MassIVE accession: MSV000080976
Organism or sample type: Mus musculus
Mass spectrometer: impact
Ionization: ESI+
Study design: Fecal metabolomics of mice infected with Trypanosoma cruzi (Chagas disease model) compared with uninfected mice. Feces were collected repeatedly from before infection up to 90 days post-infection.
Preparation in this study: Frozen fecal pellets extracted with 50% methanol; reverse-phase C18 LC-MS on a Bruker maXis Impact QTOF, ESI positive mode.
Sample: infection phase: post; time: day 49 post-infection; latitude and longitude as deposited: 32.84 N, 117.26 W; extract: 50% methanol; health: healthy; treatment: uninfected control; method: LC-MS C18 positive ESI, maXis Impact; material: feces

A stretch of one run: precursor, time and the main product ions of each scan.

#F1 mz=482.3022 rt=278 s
m/z           intensità (%)
===========================
110.0745      5.9
121.1038      6.3
126.0258      27.6
145.1041      5.2
147.1199      7.1
156.0800      6.4
159.1202      5.7
161.1358      5.3
175.1517      4.7
201.1667      10.9
208.0672      11.5
209.1351      4.3
213.1655      7.2
215.1822      9.5
227.1429      4.6
271.1466      8.9
299.1404      10.8
330.1602      10.9
331.1656      20.8
337.2554      8.7
339.2695      8.9
355.2652      5.2
358.1540      45.9
359.1618      100.0
360.1649      17.1
462.2673      8.0
464.2826      17.4
465.2910      6.6

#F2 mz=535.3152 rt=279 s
m/z           intensità (%)
===========================
85.0322       12.3
93.0748       5.9
121.1052      12.9
126.0251      47.3
133.1046      5.2
135.1206      6.4
137.1001      9.0
144.1054      17.9
147.1195      6.4
148.0067      7.1
151.1147      5.2
162.1163      6.1
203.1824      5.6
213.1666      10.2
221.1946      4.6
231.1768      8.3
249.1869      42.8
250.1893      7.0
337.2556      12.7
351.2202      7.1
356.1909      6.1
374.2011      10.3
409.3083      18.5
410.2926      100.0
411.2952      31.1
462.2688      28.5
463.2787      9.6
480.2816      5.7

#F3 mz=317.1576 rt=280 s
m/z           intensità (%)
===========================
136.0778      4.2
149.0632      4.4
153.0602      5.2
159.0296      35.9
160.0310      6.3
170.0621      18.0
186.0403      32.9
197.0952      4.2
200.1007      4.8
212.1072      6.4
214.0352      74.6
214.1267      4.2
215.0383      10.1
227.1194      10.1
229.1361      24.3
241.1000      4.8
241.9993      4.9
242.0293      89.2
243.0337      13.5
243.1130      6.0
255.1147      12.5
256.0771      9.7
257.0918      4.1
257.1312      50.5
258.1375      4.4
260.0393      100.0
261.0434      15.8
285.1259      7.4

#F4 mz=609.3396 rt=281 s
m/z           intensità (%)
===========================
124.0794      6.9
164.0738      4.0
180.1051      100.0
181.1079      12.3
182.0847      6.2
287.1417      3.8
301.1563      4.0
303.1725      54.1
304.1756      11.5
317.1513      3.2
358.1884      3.4
482.2318      4.5
484.2448      6.4

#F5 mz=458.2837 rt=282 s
m/z           intensità (%)
===========================
86.1008       34.0
93.0729       4.8
107.0887      5.0
109.0687      3.1
121.1048      5.0
128.1118      4.0
131.0884      4.2
132.1056      100.0
133.1066      21.8
135.0832      3.9
135.1205      24.1
149.1358      20.8
151.1157      4.7
153.1309      3.6
159.1198      8.1
177.1306      24.0
178.1343      3.1
195.1402      6.9
262.2191      17.4
263.2204      4.3
270.1146      5.6
280.2296      8.3
308.2243      47.4
309.2268      8.8
326.2350      32.8
327.2383      7.1
330.1379      14.5
389.2164      6.0

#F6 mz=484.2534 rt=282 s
m/z           intensità (%)
===========================
110.0751      11.2
126.0247      11.1
133.1058      4.7
147.1203      5.0
152.0740      7.3
156.0798      20.3
161.1368      5.8
166.0883      4.8
180.1045      6.1
201.1667      7.9
215.1820      5.4
271.1475      10.5
285.1254      4.7
299.1418      18.7
330.1591      13.3
331.1668      28.0
332.1700      4.8
335.2414      6.0
339.2697      6.5
341.1501      4.7
353.2495      21.9
358.1541      61.0
359.1614      100.0
360.1649      22.3
371.2599      57.1
372.2635      8.3
464.2830      10.9
482.3248      17.4

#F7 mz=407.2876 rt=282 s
m/z           intensità (%)
===========================
107.0901      26.7
119.0891      19.5
133.1048      15.9
145.1048      33.1
147.1204      26.4
157.1047      22.5
159.1208      24.2
161.1356      16.6
171.1211      16.7
185.1355      22.8
197.1358      21.4
199.1512      43.1
209.1342      18.6
213.1664      80.5
227.1457      29.9
231.1772      25.3
245.1570      27.2
259.1721      24.3
307.2442      26.3
309.2232      17.6
313.2188      17.5
325.2549      55.0
326.2589      18.1
335.2392      24.0
353.2497      100.0
354.2540      24.5
371.2603      61.6
372.2642      17.2

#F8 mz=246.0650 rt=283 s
m/z           intensità (%)
===========================
115.0593      10.7
130.0320      14.2
130.0711      9.5
134.0510      8.5
143.0759      8.6
158.0642      62.9
159.0292      10.8
159.0705      20.2
160.0798      29.5
167.0775      17.0
169.0555      38.1
170.0600      13.8
171.0723      12.8
174.0396      24.0
175.0472      13.0
183.0730      11.2
184.0769      11.9
185.0812      6.6
194.0625      11.2
195.0719      22.4
200.0607      13.2
201.0372      9.2
202.0349      100.0
203.0430      47.0
204.0501      40.6
205.0512      7.7
228.0510      44.9
246.0611      11.8

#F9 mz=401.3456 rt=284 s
m/z           intensità (%)
===========================
72.0852       21.0
81.0744       8.4
93.0758       6.0
95.0897       10.9
107.0893      5.7
109.1041      6.8
119.0890      5.9
121.1038      9.0
151.1162      5.8
155.1108      7.4
228.1610      6.4
242.1792      19.0
243.2102      6.1
249.2224      6.5
259.2033      9.1
267.2357      17.5
331.2088      6.5
348.2912      38.5
349.2981      9.8
365.3170      31.3
366.3041      100.0
367.2281      7.1
367.3058      21.4
381.3123      9.3
383.3295      57.3
384.3152      31.2
385.3198      9.2
401.3401      77.7

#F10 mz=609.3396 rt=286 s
m/z           intensità (%)
===========================
124.0790      5.7
164.0742      4.6
180.1050      100.0
181.1084      10.6
182.0844      9.2
287.1412      5.3
303.1725      40.0
304.1760      7.4
317.1519      4.6
361.1776      2.4
484.2451      15.6
485.2482      5.7

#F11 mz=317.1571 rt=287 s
m/z           intensità (%)
===========================
106.0672      3.2
134.0631      6.1
152.0730      4.8
174.0941      4.2
185.1226      3.5
188.1107      3.6
200.0947      4.5
201.1059      3.4
201.1418      8.9
202.1252      3.3
212.1084      3.4
213.1096      3.5
214.1134      7.8
216.1264      3.5
227.1203      4.7
228.1254      3.8
229.1361      100.0
230.1392      16.1
243.1497      7.2
255.1179      4.8
255.1517      8.2
257.1307      66.2
258.1359      8.1
261.1626      4.3
271.1463      23.5
272.1467      5.7
289.1572      15.4
290.1584      3.1

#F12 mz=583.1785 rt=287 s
m/z           intensità (%)
===========================
137.0625      22.0
166.0898      2.4
180.1052      2.0
293.0064      3.7
295.1653      2.0
315.1235      4.0
325.1080      2.3
353.0433      2.4
357.1346      10.2
371.0542      13.5
372.0587      3.3
375.1521      2.8
409.1859      2.7
414.0956      100.0
415.0970      26.1
416.0932      10.1
417.0982      2.4
427.1938      3.1
456.0708      2.2
458.0844      78.0
459.0891      18.9
460.0871      8.0
508.3132      2.2
580.3412      7.3
581.3488      4.7
